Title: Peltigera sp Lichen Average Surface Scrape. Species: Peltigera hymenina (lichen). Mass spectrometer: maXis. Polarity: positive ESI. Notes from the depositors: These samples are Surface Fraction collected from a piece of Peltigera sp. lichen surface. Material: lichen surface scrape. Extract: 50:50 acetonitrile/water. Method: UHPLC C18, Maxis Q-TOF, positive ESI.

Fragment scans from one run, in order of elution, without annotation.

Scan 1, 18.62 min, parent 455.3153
m/z 453.791 763; 453.185 500; 440.291 513; 438.435 539; 437.383 526; 423.249 737; 416.731 671; 415.282 619; 390.209 513; 385.169 553; 360.331 1000; 297.751 658; 282.002 684; 272.257 526; 251.945 592; 236.167 579; 229.164 513; 222.752 553; 215.216 619; 209.954 605; 185.075 500; 160.122 658.

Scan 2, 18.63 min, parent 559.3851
m/z 559.380 1000; 557.446 37; 551.365 37; 542.470 43; 499.352 47; 493.804 39; 493.012 47; 463.282 38; 457.219 39; 448.207 50; 427.304 40; 421.318 42; 396.473 42; 387.281 36; 351.047 47; 301.095 45; 298.964 38; 257.804 37; 207.175 42; 179.070 45; 153.162 40; 120.005 36.

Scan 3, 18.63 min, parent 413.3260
m/z 413.321 1000; 411.311 98; 411.273 42; 410.372 61; 410.255 65; 386.295 79; 372.169 52; 349.176 128; 343.178 61; 343.120 55; 334.234 68; 310.316 59; 297.225 56; 261.917 65; 223.165 86; 133.065 65; 70.965 92.

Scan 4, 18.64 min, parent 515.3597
m/z 515.354 1000; 513.361 216; 512.793 81; 512.401 71; 497.415 84; 496.430 116; 495.365 162; 476.106 71; 449.839 101; 382.299 73; 360.329 69; 342.217 76; 284.987 86; 262.859 96; 259.126 96; 256.269 74; 243.954 73; 226.948 130; 217.106 76; 158.961 71; 136.106 71; 90.977 83.

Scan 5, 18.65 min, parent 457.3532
m/z 457.349 1000; 455.313 209; 455.239 15; 454.783 10; 454.420 15; 447.427 15; 442.963 12; 442.105 10; 427.246 10; 401.242 10; 398.317 9; 377.891 10; 361.330 13; 360.920 13; 360.321 51; 344.078 9; 337.776 12; 263.960 11; 201.157 11; 128.025 10; 122.058 42; 113.889 10.

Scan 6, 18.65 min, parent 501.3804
m/z 501.376 1000; 499.382 54; 472.256 23; 455.326 42; 442.867 32; 441.235 24; 437.228 30; 395.375 23; 385.731 30; 383.767 25; 381.086 33; 345.323 30; 344.817 23; 261.135 23; 243.966 32; 226.950 138; 226.208 28; 184.891 25; 162.904 27; 158.963 49; 141.832 25; 90.981 29.

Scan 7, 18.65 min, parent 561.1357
m/z 561.128 323; 559.378 332; 559.132 1000; 558.975 21; 367.398 21; 345.923 21; 292.904 28; 226.947 27; 151.142 22.

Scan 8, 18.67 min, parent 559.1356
m/z 559.129 1000; 555.826 33; 545.035 35; 544.083 29; 538.586 26; 538.461 26; 523.264 30; 517.002 31; 505.722 33; 495.342 27; 490.777 25; 468.534 25; 459.420 33; 447.363 27; 434.964 28; 431.427 31; 393.229 28; 392.913 28; 338.342 26; 330.748 27; 320.858 26; 272.785 26.

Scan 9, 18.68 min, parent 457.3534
m/z 457.347 1000; 455.504 24; 455.440 50; 455.315 235; 454.710 41; 454.247 29; 393.205 35; 386.771 27; 361.323 29; 360.143 29; 319.050 35; 317.743 26; 288.863 24; 253.986 26; 246.237 28; 244.232 31; 235.173 24; 226.200 31; 223.983 26; 173.074 27; 167.001 30; 122.057 29.

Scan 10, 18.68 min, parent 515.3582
m/z 515.355 1000; 513.370 50; 504.116 57; 497.369 51; 463.053 50; 451.315 112; 447.898 49; 429.721 55; 422.363 49; 395.216 58; 326.815 49; 319.224 51; 301.142 47; 291.219 53; 262.326 53; 226.947 139; 184.890 53; 174.938 57; 149.043 63; 139.999 49; 129.987 56; 125.105 61.

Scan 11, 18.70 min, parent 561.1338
m/z 561.137 431; 559.621 92; 559.497 105; 559.378 668; 559.206 88; 559.131 1000; 558.548 94; 557.151 83; 470.088 81; 427.323 86; 415.444 77; 360.326 92; 357.151 88; 356.238 86; 295.231 90; 263.127 84; 241.074 90; 222.144 88; 216.924 79; 173.074 172; 172.123 81; 51.000 79.

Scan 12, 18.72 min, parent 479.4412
m/z 479.438 1000; 477.418 123; 477.371 94; 476.398 147; 462.430 229; 461.429 372; 450.358 71; 441.302 149; 422.351 65; 421.361 65; 418.679 70; 417.295 67; 411.893 65; 383.202 65; 322.330 187; 321.324 195; 310.147 67; 232.981 65; 161.128 67; 156.078 79; 150.084 68; 136.908 79.

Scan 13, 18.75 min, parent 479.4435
m/z 479.439 1000; 462.425 224; 461.425 455; 459.414 164; 441.291 125; 436.981 120; 421.366 298; 408.312 150; 406.294 152; 364.307 120; 362.301 173; 358.744 127; 356.286 122; 321.330 208; 266.174 233; 251.178 238; 250.179 236; 236.159 194; 225.140 185; 221.177 263; 217.108 132; 125.105 282.

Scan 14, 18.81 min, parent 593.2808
m/z 593.275 1000; 591.490 38; 591.397 29; 591.351 16; 590.388 20; 579.872 19; 555.865 16; 534.256 84; 533.255 141; 525.378 16; 505.225 30; 461.232 21; 460.217 19; 459.219 19; 455.313 31; 447.215 24; 434.248 18; 433.247 22; 366.918 17; 351.159 17; 320.861 20; 173.071 25.

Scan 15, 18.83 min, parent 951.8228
m/z 951.815 1000; 949.811 139; 949.750 127; 893.745 100; 657.494 89; 575.786 91; 575.505 95; 566.877 135; 541.177 96; 463.429 100; 406.964 98; 406.113 87; 376.955 89; 328.992 93; 269.960 87; 251.058 87; 242.923 125; 226.949 235; 173.077 100; 168.171 104; 164.113 87; 158.962 89.

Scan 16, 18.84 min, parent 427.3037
m/z 427.301 1000; 425.371 60; 425.180 55; 425.003 73; 407.302 68; 399.968 65; 362.937 62; 360.326 84; 359.224 57; 356.310 54; 345.416 60; 299.171 58; 294.951 57; 282.272 75; 267.175 60; 234.266 65; 226.948 316; 199.026 61; 187.945 64; 175.155 57; 158.965 115; 119.083 61.

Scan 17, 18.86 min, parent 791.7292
m/z 791.718 1000; 789.695 46; 789.534 35; 773.798 28; 748.447 35; 653.981 35; 603.295 29; 536.441 28; 520.923 29; 518.903 37; 461.416 48; 455.294 47; 438.196 29; 382.960 31; 320.860 27; 313.127 29; 310.130 28; 265.959 56; 250.178 30; 226.947 30; 216.918 27; 173.195 33.

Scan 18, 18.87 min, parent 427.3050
m/z 427.300 1000; 425.373 72; 425.339 63; 424.354 58; 398.829 59; 398.337 54; 387.178 58; 364.204 52; 360.317 52; 302.127 54; 237.251 59; 226.948 207; 217.187 69; 207.131 50; 203.180 58; 198.122 52; 189.013 58; 158.964 67; 149.130 63; 143.964 60; 109.991 77; 87.912 52.

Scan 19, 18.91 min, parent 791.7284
m/z 791.722 1000; 789.714 42; 789.546 22; 788.990 23; 788.068 26; 787.661 39; 741.863 26; 729.044 22; 723.455 24; 713.590 23; 704.628 23; 634.878 29; 629.099 22; 556.888 27; 527.385 20; 265.951 27; 245.086 26; 243.142 23; 226.947 55; 208.084 20; 158.958 34; 133.991 23.

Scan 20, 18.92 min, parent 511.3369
m/z 511.331 1000; 509.741 81; 509.465 92; 509.359 84; 508.793 81; 508.470 88; 470.324 81; 470.243 81; 463.800 82; 454.350 88; 441.297 79; 421.841 93; 324.058 79; 306.903 97; 299.728 86; 242.931 106; 226.947 119; 210.116 88; 174.081 84; 173.075 117; 165.977 77; 158.956 75.

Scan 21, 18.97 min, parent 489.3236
m/z 489.318 1000; 487.352 273; 486.852 93; 486.382 87; 469.349 73; 452.823 101; 449.319 77; 447.327 73; 446.312 85; 432.358 81; 385.320 81; 373.716 103; 363.877 93; 353.021 85; 351.162 73; 287.192 73; 280.006 87; 232.137 73; 228.092 106; 226.963 77; 221.180 110; 216.918 103.

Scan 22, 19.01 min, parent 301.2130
m/z 301.210 1000; 299.215 44; 299.107 39; 289.764 100; 283.171 62; 278.718 72; 241.899 57; 241.178 70; 239.149 77; 221.141 72; 220.251 60; 68.065 70.

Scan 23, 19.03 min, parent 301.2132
m/z 299.265 593; 299.134 797; 294.987 780; 289.763 729; 288.244 898; 240.140 763; 239.154 678; 231.098 1000; 210.828 746; 199.182 1000; 184.883 949; 184.205 712; 90.935 661.

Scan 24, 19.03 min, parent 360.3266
m/z 358.354 265; 352.049 382; 336.028 338; 328.197 309; 314.353 353; 314.257 287; 302.213 294; 301.200 235; 291.874 323; 272.939 279; 226.953 1000; 214.972 382; 175.146 294; 158.964 265; 158.799 257; 147.102 368; 146.053 309; 136.024 419; 106.089 294; 78.988 360.

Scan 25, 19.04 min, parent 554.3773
m/z 554.370 1000; 552.680 93; 551.895 82; 551.796 81; 551.455 217; 551.329 81; 543.877 88; 534.496 96; 515.321 93; 496.335 121; 462.410 96; 455.328 131; 455.297 86; 438.278 109; 387.063 93; 364.283 84; 302.215 240; 301.210 529; 271.157 103; 217.095 109; 173.077 431; 46.964 89.

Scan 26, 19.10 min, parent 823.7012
m/z 821.741 355; 821.664 583; 820.711 304; 761.648 285; 701.339 285; 554.897 310; 456.272 310; 437.172 361; 430.901 380; 391.269 329; 373.349 279; 370.927 323; 363.922 279; 360.324 475; 321.133 304; 320.199 336; 302.217 279; 284.909 291; 243.941 285; 236.157 279; 226.946 1000; 200.970 329.

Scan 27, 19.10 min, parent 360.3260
m/z 360.323 1000; 354.842 14; 344.012 13; 342.239 15; 336.059 15; 334.281 16; 325.938 16; 320.991 13; 316.971 13; 316.723 13; 314.234 13; 294.932 15; 290.986 15; 257.127 14; 256.833 16; 226.951 127; 219.057 13; 219.004 13; 210.104 14; 193.954 14; 191.129 13; 158.964 123.

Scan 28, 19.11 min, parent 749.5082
m/z 749.501 1000; 747.658 77; 747.580 102; 745.582 92; 728.814 61; 727.691 68; 712.948 65; 683.452 65; 664.407 74; 592.377 57; 542.910 60; 455.331 84; 413.147 60; 389.862 71; 360.318 63; 255.998 68; 226.952 111; 225.141 74; 189.032 64; 158.958 104; 155.968 63; 129.988 68.

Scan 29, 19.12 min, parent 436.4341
m/z 433.319 552; 421.359 632; 419.359 540; 399.860 598; 397.250 621; 374.312 540; 371.170 586; 359.354 552; 358.384 1000; 357.351 862; 329.260 655; 320.868 736; 317.279 494; 311.253 609; 247.748 483; 241.182 632; 202.906 609; 184.885 712; 142.127 517; 125.115 517; 115.073 598; 99.055 506.

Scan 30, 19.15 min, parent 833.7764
m/z 833.771 1000; 831.758 161; 779.705 70; 778.701 182; 777.703 248; 702.854 117; 634.871 110; 631.566 71; 579.468 78; 566.882 83; 498.897 71; 462.429 101; 461.427 132; 435.333 84; 430.912 80; 421.360 81; 401.949 67; 392.285 70; 363.276 85; 362.922 118; 226.950 260; 173.081 94.

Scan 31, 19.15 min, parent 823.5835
m/z 823.573 1000; 789.690 93; 785.539 78; 774.555 70; 737.076 67; 718.589 94; 709.299 74; 692.820 64; 580.982 76; 551.867 67; 430.926 115; 395.204 64; 379.303 73; 362.921 100; 361.288 64; 336.924 70; 300.903 67; 279.196 71; 255.227 64; 226.949 150; 158.962 89; 129.047 62.

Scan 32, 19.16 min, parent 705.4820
m/z 705.473 1000; 703.562 73; 685.533 56; 675.593 59; 670.456 56; 632.031 62; 618.093 58; 572.970 52; 566.878 65; 534.952 63; 528.448 52; 492.899 73; 451.916 55; 431.917 70; 430.912 128; 423.341 57; 390.986 65; 362.925 66; 256.192 52; 226.947 259; 220.955 56; 158.963 324.

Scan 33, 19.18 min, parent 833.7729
m/z 833.764 1000; 831.760 89; 779.679 78; 778.708 150; 777.704 206; 775.679 97; 727.688 86; 702.871 144; 634.885 119; 582.493 67; 580.455 68; 568.859 68; 566.881 129; 462.431 69; 461.431 163; 430.910 87; 421.361 117; 364.275 133; 230.168 66; 226.951 136; 173.082 89; 158.961 79.

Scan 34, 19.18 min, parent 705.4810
m/z 705.478 1000; 703.627 111; 703.526 132; 703.135 73; 701.577 86; 656.663 74; 641.159 68; 573.168 62; 522.261 74; 498.890 109; 463.214 71; 430.913 240; 406.379 62; 401.933 66; 373.267 63; 362.924 209; 327.219 66; 299.278 63; 265.971 70; 226.950 391; 173.072 67; 158.967 133.

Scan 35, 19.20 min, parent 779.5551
m/z 779.546 1000; 777.669 94; 773.988 75; 664.320 78; 663.448 85; 641.153 83; 634.418 78; 498.909 88; 386.251 85; 366.918 103; 301.211 107; 300.070 90; 294.940 244; 264.918 83; 226.951 163; 217.100 107; 185.026 77; 184.885 78; 182.049 98; 164.047 75; 158.966 93; 145.166 91.

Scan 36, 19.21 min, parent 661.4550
m/z 661.447 1000; 659.612 119; 659.522 114; 659.405 88; 658.699 88; 646.629 93; 645.613 106; 605.915 84; 505.408 104; 489.434 86; 479.434 88; 477.205 81; 473.131 84; 408.680 83; 399.192 83; 344.152 83; 320.859 94; 261.145 81; 203.147 83; 184.893 78; 158.963 89; 151.968 79.

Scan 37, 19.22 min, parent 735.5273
m/z 735.520 1000; 732.745 73; 732.418 63; 715.644 57; 617.567 51; 599.758 59; 599.168 104; 566.882 51; 480.367 54; 476.401 55; 474.384 69; 463.196 80; 447.120 67; 430.921 115; 399.264 56; 328.220 54; 327.228 125; 252.985 58; 226.948 160; 218.916 65; 208.955 63; 104.859 64.

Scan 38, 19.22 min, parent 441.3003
m/z 439.385 569; 439.284 546; 439.239 477; 438.781 392; 438.232 1000; 423.350 692; 397.048 377; 385.873 408; 385.247 454; 383.932 431; 371.160 785; 340.673 431; 315.165 392; 306.151 415; 305.151 546; 282.919 400; 245.226 392; 173.120 423; 149.126 369; 129.991 454; 125.131 708; 90.005 369.

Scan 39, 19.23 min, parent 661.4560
m/z 659.576 410; 659.480 667; 659.163 402; 658.499 444; 646.531 470; 645.605 496; 631.398 402; 629.569 487; 615.456 778; 568.930 402; 526.449 504; 510.848 504; 464.354 470; 464.255 419; 463.295 513; 423.327 402; 369.872 444; 253.132 393; 226.948 1000; 217.104 393; 194.174 436; 151.038 556.

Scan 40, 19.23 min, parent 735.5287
m/z 733.535 684; 733.452 479; 731.576 510; 717.599 592; 714.691 908; 667.145 725; 600.159 1000; 552.716 602; 529.797 500; 495.548 521; 474.366 755; 430.937 612; 430.904 561; 427.403 500; 367.273 470; 330.262 479; 329.242 490; 327.229 521; 305.129 500; 261.120 470; 217.097 479; 173.081 490.

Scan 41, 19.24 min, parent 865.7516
m/z 863.759 1000; 862.721 594; 742.661 531; 659.097 542; 611.567 583; 559.889 594; 532.356 552; 525.330 573; 523.744 604; 463.196 729; 461.416 604; 430.892 531; 379.930 542; 294.925 531; 242.920 812; 230.154 542; 226.945 792; 223.021 562; 217.104 667; 212.988 500; 198.015 604; 179.001 823.

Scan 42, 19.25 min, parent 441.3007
m/z 441.294 1000; 439.339 122; 439.233 76; 438.491 76; 438.411 116; 438.283 118; 431.852 72; 429.271 76; 427.368 71; 423.353 78; 421.347 83; 414.465 83; 399.218 76; 371.152 138; 371.050 71; 358.359 78; 356.252 81; 321.893 78; 302.290 78; 290.246 83; 203.177 76; 189.087 74.

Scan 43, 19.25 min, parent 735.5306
m/z 733.800 434; 732.589 518; 731.712 427; 716.690 455; 702.856 385; 685.546 329; 673.602 336; 599.175 567; 531.179 399; 527.872 336; 492.970 343; 487.809 329; 431.286 378; 430.931 413; 362.910 371; 327.219 511; 237.131 399; 236.143 343; 226.952 1000; 217.095 455; 184.058 413; 100.065 329.

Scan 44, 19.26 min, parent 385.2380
m/z 383.308 1000; 383.268 640; 383.184 228; 382.894 212; 382.395 222; 382.314 243; 345.874 323; 342.164 185; 340.157 201; 327.222 196; 303.243 254; 285.151 196; 253.866 249; 252.153 190; 224.806 333; 214.000 217; 213.063 201; 184.893 228; 132.852 265; 129.984 291.

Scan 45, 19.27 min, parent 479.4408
m/z 479.435 1000; 477.418 55; 476.430 64; 464.168 58; 462.428 163; 461.426 426; 447.730 56; 442.276 55; 441.293 178; 422.359 133; 421.359 195; 343.133 57; 322.327 163; 321.327 134; 272.234 64; 263.207 54; 225.138 75; 225.099 73; 218.104 54; 197.062 68; 168.068 80; 97.096 55.

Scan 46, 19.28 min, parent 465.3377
m/z 465.333 1000; 463.298 61; 461.548 92; 427.277 79; 407.349 69; 399.279 89; 399.160 65; 395.226 75; 339.303 62; 335.300 79; 293.040 65; 276.129 64; 227.950 64; 217.190 62; 196.066 69; 173.140 70; 173.078 83; 160.094 69; 147.114 62; 137.131 78; 135.111 73; 108.933 72.

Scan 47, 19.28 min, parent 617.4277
m/z 617.421 1000; 615.560 130; 615.501 84; 601.581 71; 601.391 61; 553.371 70; 517.408 62; 507.142 77; 481.042 64; 471.253 75; 465.344 65; 451.025 71; 409.300 67; 394.802 62; 292.236 64; 263.233 62; 262.255 62; 260.216 62; 226.950 64; 217.102 89; 173.076 75; 162.095 77.

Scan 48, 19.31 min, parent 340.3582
m/z 340.356 1000; 338.346 101; 321.310 49; 303.304 74; 301.201 67; 301.130 62; 297.123 67; 259.283 82; 257.080 57; 240.244 71; 238.913 63; 214.224 60; 180.139 78; 178.163 68; 167.138 57; 158.151 81; 155.025 63; 135.118 59; 130.124 73; 125.124 59; 121.105 71; 111.079 78.

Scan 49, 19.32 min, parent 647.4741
m/z 647.468 1000; 645.375 50; 644.997 43; 644.537 42; 632.579 74; 631.588 61; 630.586 42; 625.489 43; 513.684 44; 498.920 54; 492.215 43; 430.908 47; 390.927 43; 373.142 42; 337.164 43; 273.164 51; 254.062 46; 229.208 41; 227.944 44; 217.106 83; 203.799 45; 158.959 72.

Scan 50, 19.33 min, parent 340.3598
m/z 340.356 1000; 338.338 177; 337.157 68; 321.313 55; 312.166 62; 303.301 59; 300.117 58; 297.207 68; 296.329 53; 295.108 59; 270.971 63; 256.256 118; 223.203 55; 208.204 84; 194.992 55; 185.884 56; 184.171 81; 175.112 56; 130.124 52; 70.940 55.

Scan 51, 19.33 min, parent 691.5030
m/z 691.493 1000; 689.634 167; 689.533 139; 689.482 76; 689.144 76; 647.026 86; 621.513 80; 587.936 81; 549.449 72; 535.381 70; 485.741 73; 478.422 81; 465.339 76; 464.279 92; 401.944 92; 385.215 84; 383.353 89; 354.346 107; 330.246 75; 265.957 96; 234.963 72; 226.943 89.

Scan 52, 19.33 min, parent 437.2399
m/z 437.237 1000; 435.362 144; 435.263 86; 398.881 86; 371.160 195; 367.195 93; 358.353 230; 357.354 139; 352.722 115; 352.203 88; 341.336 84; 339.352 237; 329.317 86; 301.286 159; 300.965 93; 298.991 89; 283.282 157; 231.074 86; 155.131 97; 125.132 100; 108.885 99; 103.071 84.

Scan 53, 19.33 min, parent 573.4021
m/z 573.394 1000; 571.346 89; 571.048 92; 570.312 109; 565.364 111; 563.444 91; 562.514 81; 549.551 91; 506.416 79; 503.379 91; 498.915 98; 497.360 89; 446.871 100; 412.410 85; 371.157 91; 363.232 83; 362.917 85; 315.173 87; 265.965 81; 217.095 108; 186.112 111; 158.960 100.

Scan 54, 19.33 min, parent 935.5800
m/z 935.572 1000; 932.194 106; 900.895 106; 847.747 121; 711.172 106; 682.388 123; 681.330 148; 657.346 114; 655.335 116; 525.365 102; 489.411 104; 455.310 96; 433.376 96; 407.280 110; 362.921 133; 226.951 191; 217.105 114; 203.061 96; 189.067 135; 173.082 96; 158.962 158; 113.074 96.

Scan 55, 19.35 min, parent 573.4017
m/z 573.395 1000; 571.440 95; 571.315 117; 570.392 101; 559.531 85; 527.394 128; 524.339 103; 503.469 91; 498.858 103; 447.284 95; 441.296 166; 412.402 85; 383.346 87; 371.160 134; 362.929 95; 271.273 115; 265.949 99; 218.166 91; 212.050 107; 133.980 85; 111.056 109; 109.099 93.

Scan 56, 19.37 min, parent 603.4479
m/z 603.445 1000; 601.804 47; 601.540 63; 601.385 45; 601.215 44; 596.612 45; 558.495 44; 547.477 43; 533.894 46; 488.883 47; 482.667 48; 441.312 42; 427.228 45; 385.257 42; 333.948 60; 226.954 109; 225.097 44; 181.012 42; 173.077 82; 158.961 55; 155.091 52; 117.093 50.

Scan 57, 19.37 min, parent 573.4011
m/z 573.400 1000; 571.614 80; 571.504 113; 570.625 89; 570.302 103; 531.368 117; 527.402 148; 524.348 155; 503.227 108; 499.013 77; 466.439 83; 438.196 96; 436.934 108; 407.951 80; 371.164 87; 356.237 78; 344.310 97; 239.213 96; 230.035 136; 223.199 78; 161.119 87; 158.960 75.

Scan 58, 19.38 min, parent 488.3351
m/z 488.332 1000; 486.336 241; 485.987 78; 485.794 78; 485.348 120; 485.280 102; 478.422 91; 478.326 89; 452.772 110; 408.792 76; 383.139 80; 364.291 87; 363.877 76; 353.193 83; 352.901 91; 349.175 101; 319.167 82; 264.182 85; 226.946 101; 197.973 101; 173.089 121; 171.157 76.

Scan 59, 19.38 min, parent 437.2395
m/z 437.240 1000; 435.446 68; 421.423 74; 414.417 62; 413.418 94; 400.349 79; 383.287 65; 371.161 116; 358.364 150; 357.357 141; 357.146 101; 356.800 103; 340.336 111; 320.676 67; 312.102 79; 305.163 76; 301.214 85; 300.969 68; 296.764 76; 217.106 67; 211.140 71; 99.060 62.

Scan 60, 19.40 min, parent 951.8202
m/z 951.822 1000; 949.810 99; 847.725 101; 756.682 227; 523.394 97; 515.883 130; 481.151 95; 472.917 91; 463.299 109; 430.910 156; 425.383 95; 385.240 136; 379.943 126; 368.145 107; 362.914 128; 319.320 119; 309.152 93; 267.101 89; 265.963 105; 260.115 113; 255.052 107; 226.952 91.

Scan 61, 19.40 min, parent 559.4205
m/z 559.417 1000; 557.408 66; 556.347 43; 554.794 39; 550.490 43; 548.432 37; 525.840 36; 499.270 41; 486.531 52; 473.134 57; 424.017 37; 396.277 36; 386.168 45; 372.906 35; 310.111 50; 298.031 36; 294.939 34; 289.960 43; 265.964 37; 262.325 42; 208.100 36; 118.119 45.

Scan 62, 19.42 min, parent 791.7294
m/z 791.723 1000; 789.697 52; 789.520 26; 540.336 22; 519.408 37; 508.413 23; 466.333 21; 455.326 37; 450.845 22; 431.933 27; 380.900 25; 362.925 38; 301.209 37; 294.952 22; 292.145 26; 265.968 25; 257.019 24; 249.129 21; 226.944 64; 217.106 22; 158.956 23; 135.003 22.

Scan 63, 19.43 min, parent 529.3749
m/z 529.370 1000; 527.414 109; 527.295 74; 526.384 95; 525.842 87; 512.435 169; 473.391 61; 469.325 69; 465.336 116; 451.762 62; 441.437 68; 419.340 65; 401.004 70; 370.136 65; 309.168 62; 255.926 68; 243.932 65; 226.949 101; 222.147 77; 176.116 61; 160.977 61; 114.904 61.
